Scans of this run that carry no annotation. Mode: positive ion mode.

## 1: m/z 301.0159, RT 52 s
peaks = {
    83.082: 30,
    89.054: 39,
    135.041: 43,
    157.083: 32,
    161.056: 32,
    169.049: 37,
    185.079: 59,
    186.089: 133,
    187.090: 34,
    199.017: 32,
    214.999: 45,
    220.122: 30,
    221.058: 999,
    222.061: 229,
    223.052: 125,
    224.044: 55,
    231.052: 37,
    239.090: 32
}

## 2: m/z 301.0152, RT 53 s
peaks = {
    90.087: 81,
    100.109: 62,
    102.084: 36,
    107.068: 33,
    113.095: 37,
    158.085: 36,
    172.028: 37,
    185.081: 40,
    186.090: 367,
    189.994: 34,
    200.989: 40,
    204.027: 65,
    221.058: 999,
    222.063: 104,
    223.051: 145,
    241.156: 47,
    264.981: 43,
    301.017: 252
}

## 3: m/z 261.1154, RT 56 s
peaks = {
    90.092: 444,
    139.039: 555,
    149.065: 370,
    151.033: 370,
    152.064: 574,
    153.088: 407,
    181.056: 518,
    187.033: 999,
    195.959: 296,
    217.165: 407,
    219.052: 555,
    228.162: 610,
    232.002: 629,
    237.069: 518,
    242.133: 444,
    244.162: 907,
    255.980: 407
}

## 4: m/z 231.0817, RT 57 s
peaks = {
    96.044: 117,
    101.048: 122,
    105.043: 170,
    130.976: 122,
    141.090: 117,
    145.048: 159,
    146.045: 117,
    153.090: 149,
    158.012: 149,
    158.079: 122,
    169.049: 122,
    173.079: 207,
    185.024: 144,
    209.994: 128,
    212.124: 117,
    213.072: 117,
    214.942: 122,
    231.081: 999
}

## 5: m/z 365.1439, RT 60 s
peaks = {
    76.037: 435,
    97.063: 305,
    99.113: 388,
    149.059: 282,
    157.084: 200,
    167.053: 270,
    169.012: 258,
    194.052: 211,
    207.064: 270,
    221.072: 235,
    233.072: 999,
    238.061: 270,
    243.100: 364,
    327.172: 329,
    333.996: 223,
    341.178: 200,
    346.171: 270,
    363.127: 270
}

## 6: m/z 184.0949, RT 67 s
peaks = {
    90.945: 91,
    106.937: 118,
    113.959: 154,
    125.056: 106,
    138.092: 124,
    141.052: 57,
    141.955: 492,
    155.070: 97,
    157.014: 60,
    159.967: 999,
    161.959: 48,
    165.093: 85,
    166.979: 87,
    167.066: 163,
    184.097: 238
}

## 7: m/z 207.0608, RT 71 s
peaks = {
    77.032: 141,
    105.034: 67,
    124.036: 70,
    129.057: 64,
    137.056: 122,
    144.023: 83,
    149.096: 77,
    151.030: 74,
    160.989: 106,
    162.098: 67,
    178.048: 80,
    178.999: 64,
    184.969: 64,
    187.055: 99,
    188.031: 93,
    188.993: 64,
    204.058: 83,
    207.062: 999
}

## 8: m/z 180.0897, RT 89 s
peaks = {
    109.037: 79,
    117.040: 79,
    125.085: 55,
    134.093: 64,
    140.911: 55,
    145.016: 95,
    157.972: 58,
    159.064: 101,
    159.087: 98,
    163.081: 125,
    171.085: 999,
    180.090: 156
}

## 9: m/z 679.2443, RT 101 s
peaks = {
    183.084: 43,
    286.994: 46,
    298.868: 56,
    304.104: 44,
    337.106: 534,
    338.105: 111,
    338.297: 38,
    365.138: 999,
    366.136: 160,
    383.084: 33,
    450.046: 48,
    463.535: 44,
    500.607: 35,
    503.990: 35,
    512.007: 33,
    532.787: 37,
    551.182: 43,
    656.903: 33
}

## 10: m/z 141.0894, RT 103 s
peaks = {
    85.059: 72,
    95.085: 87,
    97.061: 999,
    98.053: 38,
    111.078: 34,
    113.087: 37,
    117.035: 79,
    118.044: 73,
    123.075: 81,
    126.044: 107,
    127.050: 49,
    133.945: 31,
    138.051: 86,
    141.088: 671
}

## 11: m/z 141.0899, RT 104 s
peaks = {
    83.083: 45,
    85.024: 45,
    95.081: 63,
    97.061: 775,
    99.075: 88,
    99.948: 47,
    113.959: 39,
    117.039: 71,
    122.059: 56,
    123.070: 35,
    124.081: 73,
    125.094: 140,
    126.042: 130,
    127.051: 69,
    141.087: 999
}

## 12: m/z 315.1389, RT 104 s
peaks = {
    105.030: 102,
    149.058: 999,
    150.061: 132,
    313.168: 32
}

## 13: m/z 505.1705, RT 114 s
peaks = {
    164.915: 43,
    192.104: 41,
    205.052: 43,
    244.077: 43,
    290.064: 62,
    315.097: 47,
    336.126: 53,
    337.104: 503,
    338.120: 49,
    358.813: 49,
    375.124: 51,
    391.002: 43,
    426.042: 49,
    490.174: 60,
    493.036: 60,
    501.157: 45,
    502.836: 58,
    505.166: 999
}

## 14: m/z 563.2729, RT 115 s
peaks = {
    233.004: 32,
    249.157: 999,
    250.157: 139,
    337.102: 344,
    365.098: 38,
    365.130: 115,
    366.137: 36,
    425.111: 41,
    442.432: 39,
    525.135: 44
}

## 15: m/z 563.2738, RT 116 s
peaks = {
    249.157: 999,
    250.160: 131,
    337.105: 115,
    338.104: 40,
    365.136: 39
}

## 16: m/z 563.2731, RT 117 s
peaks = {
    249.157: 999,
    250.162: 187,
    337.103: 132
}

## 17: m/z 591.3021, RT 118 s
peaks = {
    91.049: 62,
    249.156: 999,
    250.162: 100,
    315.084: 62,
    341.260: 81,
    348.197: 70,
    365.132: 509,
    371.088: 76,
    391.097: 62,
    397.039: 62,
    399.894: 95,
    432.099: 97,
    443.140: 62,
    461.168: 95,
    470.061: 87,
    473.126: 89,
    496.554: 119,
    497.054: 81
}

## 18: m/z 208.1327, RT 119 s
peaks = {
    83.080: 62,
    105.030: 121,
    108.041: 68,
    112.028: 97,
    118.953: 88,
    126.056: 265,
    128.087: 88,
    129.066: 65,
    133.098: 65,
    135.053: 74,
    149.060: 112,
    151.081: 82,
    156.094: 62,
    163.015: 82,
    182.035: 65,
    194.058: 71,
    198.024: 112,
    208.133: 999
}

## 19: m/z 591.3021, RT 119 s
peaks = {
    139.039: 127,
    167.071: 103,
    205.075: 92,
    228.066: 76,
    249.087: 78,
    249.158: 999,
    250.150: 119,
    277.004: 86,
    337.109: 103,
    361.092: 76,
    365.135: 205,
    373.057: 76,
    388.070: 81,
    400.252: 78,
    415.455: 89,
    423.489: 84,
    443.903: 86,
    493.155: 86
}

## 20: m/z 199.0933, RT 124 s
peaks = {
    99.041: 32,
    111.077: 23,
    123.040: 27,
    135.079: 69,
    139.070: 30,
    141.087: 49,
    146.955: 33,
    153.098: 32,
    155.101: 86,
    158.972: 22,
    167.030: 22,
    174.972: 29,
    181.083: 144,
    182.149: 33,
    183.100: 177,
    196.065: 22,
    199.093: 999
}

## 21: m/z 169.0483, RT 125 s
peaks = {
    84.953: 40,
    95.082: 34,
    96.050: 54,
    97.073: 42,
    109.032: 50,
    123.078: 161,
    124.047: 64,
    124.084: 60,
    125.058: 104,
    126.028: 102,
    130.004: 60,
    133.067: 44,
    141.052: 542,
    169.046: 999
}

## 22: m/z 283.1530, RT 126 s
peaks = {
    89.052: 73,
    98.974: 73,
    111.118: 44,
    126.122: 67,
    183.097: 105,
    189.092: 46,
    194.933: 50,
    197.018: 42,
    209.120: 50,
    225.102: 82,
    245.078: 42,
    247.130: 44,
    256.057: 59,
    257.069: 46,
    265.138: 48,
    267.123: 44,
    274.044: 69,
    283.151: 999
}

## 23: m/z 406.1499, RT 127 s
peaks = {
    104.067: 102,
    151.016: 75,
    151.037: 221,
    171.067: 62,
    181.053: 92,
    219.103: 62,
    223.089: 55,
    233.091: 59,
    251.131: 47,
    253.105: 55,
    260.113: 59,
    264.050: 60,
    285.069: 79,
    291.084: 52,
    303.084: 999,
    304.084: 54,
    304.188: 47,
    306.266: 47
}

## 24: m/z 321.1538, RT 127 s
peaks = {
    123.050: 31,
    161.983: 34,
    169.055: 34,
    201.003: 34,
    223.090: 52,
    228.980: 36,
    230.029: 42,
    248.002: 39,
    249.109: 33,
    255.066: 34,
    272.149: 33,
    275.107: 33,
    293.106: 40,
    303.142: 624,
    304.148: 93,
    319.141: 55,
    319.203: 66,
    321.152: 999
}

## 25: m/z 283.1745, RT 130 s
peaks = {
    89.056: 999,
    133.084: 893,
    134.090: 173,
    177.111: 235,
    195.123: 80,
    195.904: 43,
    196.100: 65,
    202.064: 44,
    212.075: 52,
    215.075: 44,
    217.042: 58,
    219.026: 50,
    229.115: 58,
    239.148: 80,
    249.055: 44,
    262.938: 65,
    265.140: 118,
    274.110: 52
}

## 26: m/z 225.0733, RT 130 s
peaks = {
    105.035: 67,
    127.029: 72,
    127.072: 64,
    135.077: 81,
    146.090: 69,
    147.120: 86,
    151.039: 126,
    160.057: 86,
    161.092: 86,
    164.075: 69,
    169.051: 133,
    179.040: 76,
    202.136: 54,
    207.104: 91,
    207.135: 64,
    209.076: 57,
    209.149: 113,
    225.072: 999
}

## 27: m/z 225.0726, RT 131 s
peaks = {
    85.062: 91,
    99.038: 84,
    110.059: 87,
    124.038: 144,
    137.086: 100,
    144.073: 69,
    147.113: 84,
    150.090: 72,
    151.032: 128,
    157.025: 97,
    179.030: 109,
    185.017: 78,
    190.102: 150,
    191.144: 131,
    209.059: 81,
    209.074: 84,
    219.075: 78,
    225.073: 999
}

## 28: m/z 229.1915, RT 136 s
peaks = {
    119.087: 114,
    127.110: 122,
    128.942: 60,
    132.079: 94,
    136.030: 100,
    149.057: 319,
    150.065: 134,
    152.111: 63,
    157.134: 509,
    158.132: 179,
    159.129: 63,
    164.100: 88,
    169.120: 63,
    184.054: 97,
    186.956: 134,
    211.133: 74,
    212.097: 65,
    229.192: 999
}

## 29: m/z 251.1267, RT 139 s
peaks = {
    91.049: 17,
    118.062: 13,
    133.031: 14,
    161.060: 43,
    162.056: 24,
    178.061: 13,
    178.085: 143,
    180.956: 13,
    181.058: 14,
    181.085: 13,
    189.076: 20,
    206.012: 14,
    217.100: 15,
    218.098: 15,
    219.098: 22,
    233.055: 13,
    233.119: 25,
    251.125: 999
}

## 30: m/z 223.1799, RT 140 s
peaks = {
    97.062: 29,
    108.983: 25,
    109.105: 42,
    123.112: 77,
    127.049: 33,
    135.039: 46,
    151.121: 265,
    162.068: 36,
    165.059: 37,
    165.091: 40,
    165.125: 29,
    181.043: 33,
    189.124: 33,
    195.067: 27,
    197.161: 27,
    205.127: 27,
    207.134: 43,
    223.180: 999
}

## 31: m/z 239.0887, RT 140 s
peaks = {
    95.085: 66,
    125.047: 83,
    130.999: 61,
    140.029: 81,
    151.048: 83,
    157.013: 71,
    161.095: 61,
    163.080: 177,
    167.140: 61,
    177.085: 76,
    178.080: 86,
    181.121: 63,
    183.096: 66,
    187.147: 55,
    189.130: 58,
    193.121: 106,
    196.111: 68,
    239.089: 999
}

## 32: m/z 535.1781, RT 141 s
peaks = {
    85.023: 47,
    105.069: 47,
    163.044: 43,
    241.138: 75,
    314.119: 328,
    323.119: 47,
    337.106: 279,
    338.102: 84,
    339.079: 49,
    373.141: 62,
    377.118: 44,
    377.163: 54,
    406.151: 43,
    418.210: 43,
    437.234: 67,
    532.185: 46,
    533.156: 70,
    535.177: 999
}

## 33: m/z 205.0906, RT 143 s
peaks = {
    89.056: 17,
    96.044: 20,
    112.092: 21,
    113.071: 18,
    123.080: 30,
    141.091: 46,
    147.118: 33,
    159.094: 24,
    161.064: 72,
    162.064: 30,
    169.082: 54,
    174.072: 19,
    181.061: 19,
    183.081: 64,
    187.077: 18,
    187.096: 118,
    191.031: 18,
    205.090: 999
}

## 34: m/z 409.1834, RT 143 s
peaks = {
    87.112: 18,
    181.056: 21,
    209.080: 69,
    249.113: 63,
    250.078: 24,
    268.080: 33,
    349.182: 29,
    407.190: 595,
    409.184: 999
}

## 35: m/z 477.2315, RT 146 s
peaks = {
    170.084: 46,
    175.091: 48,
    177.119: 41,
    185.085: 43,
    209.075: 257,
    211.107: 68,
    219.975: 58,
    220.209: 43,
    247.099: 40,
    252.868: 40,
    271.030: 66,
    293.014: 53,
    366.090: 48,
    384.046: 41,
    415.272: 50,
    430.141: 40,
    467.687: 48,
    477.230: 999
}

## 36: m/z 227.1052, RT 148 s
peaks = {
    91.049: 22,
    128.105: 52,
    133.098: 28,
    146.115: 28,
    149.094: 31,
    161.064: 34,
    164.065: 24,
    169.120: 27,
    173.044: 23,
    183.080: 33,
    194.064: 23,
    205.088: 105,
    206.094: 36,
    207.054: 30,
    208.099: 28,
    208.143: 33,
    217.101: 28,
    227.104: 999
}

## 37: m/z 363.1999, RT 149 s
peaks = {
    163.074: 20,
    189.094: 9,
    193.079: 15,
    218.084: 11,
    247.014: 11,
    249.121: 11,
    263.100: 10,
    269.127: 9,
    271.080: 9,
    273.123: 10,
    277.037: 9,
    280.047: 9,
    285.211: 13,
    311.093: 10,
    313.106: 9,
    328.183: 9,
    361.244: 10,
    363.200: 999
}

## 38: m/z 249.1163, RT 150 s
peaks = {
    111.077: 48,
    157.085: 69,
    161.092: 18,
    163.061: 19,
    167.094: 17,
    183.078: 37,
    195.108: 24,
    201.079: 19,
    205.087: 23,
    207.056: 32,
    213.110: 62,
    219.054: 19,
    227.103: 184,
    229.099: 23,
    231.124: 93,
    232.121: 22,
    233.068: 49,
    249.115: 999
}

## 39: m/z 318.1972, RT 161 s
peaks = {
    80.050: 187,
    87.038: 84,
    89.056: 999,
    102.064: 234,
    124.079: 207,
    133.083: 773,
    134.084: 68,
    146.092: 187,
    149.057: 165,
    155.098: 74,
    167.066: 133,
    177.110: 214,
    181.049: 63,
    231.080: 226,
    240.084: 663,
    252.083: 104,
    297.101: 373,
    306.107: 111
}

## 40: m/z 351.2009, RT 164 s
peaks = {
    89.055: 774,
    131.066: 142,
    133.085: 715,
    144.074: 461,
    151.051: 104,
    166.087: 514,
    167.088: 163,
    177.113: 195,
    188.103: 552,
    232.128: 131,
    256.135: 102,
    310.088: 999,
    311.081: 107,
    319.094: 153,
    320.103: 187,
    331.118: 102,
    333.655: 104,
    349.195: 257
}

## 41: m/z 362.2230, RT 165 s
peaks = {
    80.051: 242,
    89.055: 999,
    102.065: 198,
    111.071: 60,
    124.078: 133,
    133.083: 864,
    134.090: 64,
    142.092: 64,
    146.092: 213,
    155.097: 489,
    163.070: 87,
    164.103: 87,
    168.106: 57,
    177.110: 340,
    199.121: 69,
    221.142: 145,
    239.145: 54,
    289.164: 57
}

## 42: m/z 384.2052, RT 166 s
peaks = {
    89.055: 23,
    133.081: 14,
    144.075: 27,
    166.088: 10,
    177.110: 7,
    181.121: 7,
    183.142: 6,
    187.106: 6,
    188.104: 13,
    189.043: 7,
    197.115: 8,
    285.065: 7,
    325.165: 7,
    359.680: 11,
    381.223: 7,
    381.700: 26,
    382.193: 26,
    384.205: 999
}

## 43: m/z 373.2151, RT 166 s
peaks = {
    89.055: 419,
    109.095: 70,
    133.085: 320,
    134.102: 82,
    135.114: 197,
    137.093: 92,
    144.076: 426,
    166.087: 599,
    175.148: 114,
    177.114: 122,
    188.100: 82,
    191.144: 171,
    193.158: 423,
    211.169: 999,
    212.171: 156,
    221.133: 141,
    287.148: 80,
    373.214: 98
}

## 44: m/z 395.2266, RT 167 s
peaks = {
    89.056: 999,
    90.059: 63,
    124.079: 80,
    133.084: 716,
    134.083: 63,
    144.075: 476,
    146.093: 71,
    155.096: 162,
    166.089: 821,
    175.090: 71,
    177.110: 508,
    188.103: 436,
    210.117: 205,
    211.094: 257,
    221.141: 148,
    232.130: 132,
    254.143: 95,
    393.189: 347
}

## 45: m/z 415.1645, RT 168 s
peaks = {
    89.033: 38,
    89.054: 270,
    133.083: 282,
    144.074: 166,
    155.100: 60,
    166.090: 277,
    177.112: 234,
    188.100: 43,
    209.049: 56,
    221.136: 86,
    227.060: 178,
    232.130: 80,
    245.069: 458,
    263.081: 490,
    264.082: 73,
    406.756: 44,
    413.205: 151,
    415.162: 999
}

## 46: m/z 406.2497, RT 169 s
peaks = {
    80.053: 58,
    89.056: 667,
    102.065: 209,
    107.070: 47,
    117.094: 44,
    124.078: 192,
    133.084: 999,
    135.100: 42,
    146.092: 146,
    155.099: 160,
    175.094: 72,
    177.112: 714,
    199.121: 94,
    210.076: 46,
    218.078: 82,
    221.139: 76,
    239.144: 53,
    312.164: 53
}

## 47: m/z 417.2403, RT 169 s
peaks = {
    89.056: 999,
    124.078: 126,
    133.084: 890,
    144.076: 987,
    155.098: 116,
    166.089: 705,
    167.068: 126,
    177.114: 540,
    188.100: 602,
    199.125: 112,
    210.116: 265,
    221.138: 211,
    227.062: 158,
    232.128: 199,
    245.072: 660,
    263.081: 519,
    415.103: 199,
    415.165: 677
}

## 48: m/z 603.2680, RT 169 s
peaks = {
    133.084: 62,
    177.112: 50,
    227.060: 77,
    245.068: 117,
    263.081: 133,
    291.120: 109,
    292.126: 33,
    307.153: 78,
    337.109: 59,
    349.185: 33,
    365.137: 58,
    415.166: 999,
    416.169: 207,
    417.160: 42,
    419.169: 34,
    431.136: 31,
    433.178: 59,
    459.135: 31
}

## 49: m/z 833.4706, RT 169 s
peaks = {
    133.087: 13,
    203.069: 12,
    211.091: 18,
    245.152: 12,
    343.107: 12,
    351.152: 11,
    409.187: 11,
    423.199: 11,
    429.157: 15,
    471.106: 11,
    644.015: 14,
    763.060: 17,
    812.494: 16,
    829.433: 27,
    829.500: 23,
    830.527: 28,
    831.235: 130,
    833.470: 999
}

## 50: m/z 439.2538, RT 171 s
peaks = {
    89.055: 823,
    124.080: 118,
    127.035: 75,
    133.084: 999,
    144.075: 732,
    166.089: 763,
    177.112: 440,
    188.102: 817,
    199.127: 92,
    210.114: 239,
    221.140: 234,
    232.128: 185,
    243.160: 102,
    254.145: 84,
    265.165: 170,
    428.265: 160,
    437.248: 154,
    439.249: 380
}

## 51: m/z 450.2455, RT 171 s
peaks = {
    89.054: 34,
    133.083: 34,
    144.075: 23,
    166.092: 20,
    177.111: 38,
    185.081: 11,
    188.103: 45,
    210.114: 21,
    276.156: 29,
    417.234: 10,
    417.741: 10,
    439.246: 22,
    439.755: 19,
    447.233: 33,
    447.737: 91,
    448.231: 36,
    448.738: 15,
    450.244: 999
}

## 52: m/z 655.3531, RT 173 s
peaks = {
    89.056: 69,
    133.084: 59,
    307.156: 21,
    337.108: 111,
    338.106: 69,
    339.109: 50,
    339.182: 32,
    342.147: 28,
    349.182: 21,
    393.205: 34,
    644.356: 59,
    644.864: 98,
    652.344: 233,
    652.850: 137,
    653.240: 83,
    653.351: 97,
    653.852: 25,
    655.352: 999
}

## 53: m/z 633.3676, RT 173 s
peaks = {
    89.055: 294,
    133.083: 999,
    134.086: 294,
    177.112: 297,
    181.047: 753,
    235.134: 179,
    253.148: 220,
    319.148: 169,
    321.131: 147,
    331.178: 166,
    332.178: 169,
    343.102: 497,
    351.175: 224,
    372.240: 145,
    503.321: 152,
    630.325: 697,
    630.834: 328,
    631.321: 323
}

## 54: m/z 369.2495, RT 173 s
peaks = {
    80.065: 39,
    87.077: 149,
    89.055: 390,
    90.056: 38,
    117.089: 108,
    131.106: 275,
    133.085: 319,
    149.060: 54,
    175.125: 104,
    177.110: 165,
    181.081: 39,
    205.130: 39,
    307.154: 74,
    327.195: 39,
    333.198: 51,
    349.204: 129,
    353.191: 43,
    367.209: 999
}

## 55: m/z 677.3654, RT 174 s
peaks = {
    89.057: 42,
    133.085: 90,
    144.075: 25,
    337.104: 103,
    349.194: 34,
    351.180: 42,
    365.139: 172,
    366.137: 62,
    367.201: 31,
    393.203: 27,
    481.261: 32,
    666.374: 62,
    666.877: 62,
    674.353: 127,
    674.859: 166,
    675.361: 87,
    675.398: 39,
    677.363: 999
}

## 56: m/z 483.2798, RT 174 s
peaks = {
    89.055: 999,
    133.084: 694,
    144.075: 580,
    145.077: 164,
    166.090: 439,
    177.113: 473,
    188.100: 312,
    210.118: 225,
    211.122: 231,
    232.132: 459,
    254.141: 278,
    283.172: 218,
    367.177: 158,
    379.225: 141,
    447.268: 151,
    461.283: 168,
    481.200: 288,
    481.246: 875
}

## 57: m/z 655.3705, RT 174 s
peaks = {
    89.055: 439,
    133.083: 999,
    155.067: 158,
    177.111: 460,
    243.125: 167,
    287.149: 158,
    325.202: 170,
    337.103: 868,
    338.110: 720,
    351.179: 207,
    371.231: 172,
    415.256: 202,
    644.369: 204,
    652.344: 922,
    652.846: 325,
    653.325: 300,
    653.367: 251,
    653.859: 167
}

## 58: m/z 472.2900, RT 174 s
peaks = {
    89.057: 538,
    133.085: 999,
    146.088: 223,
    151.096: 106,
    155.096: 396,
    164.105: 178,
    177.113: 456,
    221.137: 199,
    233.076: 209,
    243.123: 103,
    261.109: 264,
    263.121: 110,
    265.144: 122,
    283.147: 106,
    469.198: 170,
    469.275: 271,
    470.201: 255,
    470.268: 108
}

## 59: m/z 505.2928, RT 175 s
peaks = {
    89.056: 961,
    124.078: 172,
    133.084: 921,
    144.074: 822,
    149.055: 199,
    155.101: 373,
    166.088: 674,
    168.107: 164,
    177.112: 808,
    188.102: 999,
    210.118: 346,
    221.139: 542,
    232.131: 218,
    233.079: 569,
    267.056: 226,
    293.135: 298,
    295.048: 387,
    503.270: 266
}

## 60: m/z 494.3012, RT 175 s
peaks = {
    89.056: 757,
    133.085: 999,
    155.095: 238,
    177.110: 463,
    185.080: 192,
    210.124: 168,
    221.136: 220,
    230.068: 150,
    233.077: 330,
    267.055: 195,
    281.130: 161,
    283.152: 263,
    301.097: 240,
    303.033: 159,
    459.128: 264,
    491.243: 192,
    491.270: 161,
    492.236: 154
}

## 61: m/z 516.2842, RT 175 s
peaks = {
    89.055: 75,
    133.082: 40,
    144.074: 44,
    166.089: 79,
    188.104: 34,
    209.150: 74,
    211.171: 31,
    232.124: 37,
    233.074: 70,
    276.158: 44,
    307.120: 34,
    307.150: 70,
    309.162: 41,
    513.272: 90,
    513.785: 46,
    514.272: 51,
    514.321: 31,
    516.282: 999
}

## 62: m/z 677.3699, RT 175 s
peaks = {
    89.055: 151,
    133.085: 239,
    177.113: 101,
    239.146: 61,
    337.102: 90,
    349.170: 44,
    365.134: 177,
    366.131: 47,
    367.210: 54,
    467.230: 45,
    666.373: 61,
    666.848: 47,
    666.883: 125,
    667.378: 49,
    674.356: 141,
    674.859: 154,
    675.387: 86,
    677.364: 999
}

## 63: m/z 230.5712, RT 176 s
peaks = {
    105.030: 999,
    106.033: 85,
    145.015: 48,
    149.056: 350,
    150.062: 159,
    160.988: 153,
    163.024: 171,
    179.001: 254,
    181.037: 119,
    183.999: 33,
    197.011: 425,
    207.054: 136,
    215.023: 327,
    225.064: 131
}

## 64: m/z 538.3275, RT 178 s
peaks = {
    89.056: 591,
    124.080: 161,
    133.084: 999,
    146.091: 185,
    155.098: 335,
    177.112: 587,
    199.126: 130,
    221.138: 270,
    233.079: 166,
    243.151: 162,
    265.166: 175,
    285.076: 338,
    286.077: 96,
    299.136: 98,
    325.127: 114,
    437.140: 99,
    535.284: 213,
    535.823: 104
}

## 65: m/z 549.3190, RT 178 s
peaks = {
    89.055: 78,
    133.083: 71,
    144.076: 33,
    166.086: 41,
    177.107: 46,
    188.101: 45,
    210.120: 47,
    233.078: 157,
    254.142: 40,
    337.105: 999,
    338.108: 271,
    339.104: 31,
    547.288: 65
}

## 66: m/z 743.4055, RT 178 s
peaks = {
    87.038: 54,
    89.056: 86,
    133.084: 210,
    157.087: 43,
    163.076: 53,
    177.108: 115,
    327.194: 63,
    338.113: 35,
    393.213: 41,
    427.149: 42,
    437.231: 41,
    451.220: 37,
    669.432: 36,
    732.409: 62,
    740.393: 162,
    740.912: 153,
    741.413: 139,
    743.400: 999
}

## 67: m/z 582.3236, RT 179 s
peaks = {
    133.085: 41,
    144.070: 22,
    177.110: 26,
    181.049: 40,
    184.068: 22,
    210.116: 19,
    267.154: 46,
    293.143: 22,
    337.114: 30,
    498.696: 19,
    558.010: 20,
    571.331: 19,
    571.830: 22,
    572.330: 29,
    579.316: 61,
    579.847: 61,
    580.317: 40,
    582.322: 999
}

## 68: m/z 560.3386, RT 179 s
peaks = {
    87.040: 270,
    89.055: 919,
    124.078: 241,
    133.083: 999,
    155.100: 568,
    177.112: 507,
    199.126: 180,
    221.137: 358,
    233.079: 233,
    243.164: 139,
    337.108: 311,
    351.141: 145,
    351.177: 419,
    351.211: 149,
    557.253: 456,
    557.301: 210,
    558.222: 135,
    558.287: 210
}

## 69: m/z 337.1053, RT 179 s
peaks = {
    139.074: 11,
    150.056: 11,
    153.093: 10,
    185.080: 18,
    221.079: 12,
    227.133: 11,
    248.093: 17,
    259.047: 12,
    263.090: 16,
    275.094: 14,
    279.119: 14,
    299.098: 11,
    318.219: 13,
    319.154: 11,
    319.299: 11,
    335.145: 17,
    335.184: 187,
    337.105: 999
}

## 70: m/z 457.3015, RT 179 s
peaks = {
    87.039: 84,
    87.078: 184,
    89.056: 999,
    131.104: 531,
    133.083: 634,
    175.132: 192,
    177.111: 355,
    195.067: 92,
    219.159: 89,
    221.138: 143,
    233.077: 291,
    247.056: 189,
    265.165: 78,
    373.156: 84,
    454.276: 175,
    455.224: 137,
    455.282: 100,
    457.298: 494
}

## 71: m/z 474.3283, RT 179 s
peaks = {
    87.075: 147,
    89.055: 261,
    131.084: 62,
    131.104: 158,
    133.084: 599,
    175.132: 92,
    177.090: 66,
    177.112: 145,
    233.078: 190,
    261.118: 125,
    263.117: 82,
    265.135: 95,
    327.198: 77,
    457.301: 938,
    458.304: 190,
    459.298: 93,
    472.250: 103,
    474.328: 999
}

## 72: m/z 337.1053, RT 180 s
peaks = {
    127.109: 13,
    173.098: 10,
    181.049: 21,
    182.046: 8,
    201.113: 9,
    208.072: 9,
    246.157: 9,
    255.175: 17,
    256.125: 11,
    256.158: 8,
    266.132: 9,
    283.162: 9,
    294.043: 9,
    319.198: 9,
    320.186: 11,
    335.112: 23,
    335.183: 201,
    337.107: 999
}

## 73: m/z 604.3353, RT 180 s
peaks = {
    89.056: 135,
    131.070: 47,
    133.086: 126,
    166.087: 43,
    177.114: 116,
    188.104: 38,
    199.122: 61,
    221.136: 74,
    265.161: 55,
    293.174: 37,
    323.146: 51,
    365.149: 37,
    601.286: 89,
    601.324: 84,
    601.858: 77,
    602.291: 70,
    602.357: 105,
    604.335: 999
}

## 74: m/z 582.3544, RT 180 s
peaks = {
    89.056: 797,
    124.078: 368,
    133.085: 999,
    142.089: 202,
    146.093: 347,
    177.111: 608,
    199.124: 270,
    209.078: 169,
    221.138: 305,
    265.139: 231,
    267.165: 219,
    323.149: 323,
    337.102: 510,
    365.147: 231,
    579.295: 305,
    579.355: 276,
    580.236: 166,
    580.346: 234
}

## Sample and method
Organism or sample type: Homo sapiens
Instrument: maXis
Clinical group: healthy
Material: skin
Data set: DrugMetabolism
Keywords: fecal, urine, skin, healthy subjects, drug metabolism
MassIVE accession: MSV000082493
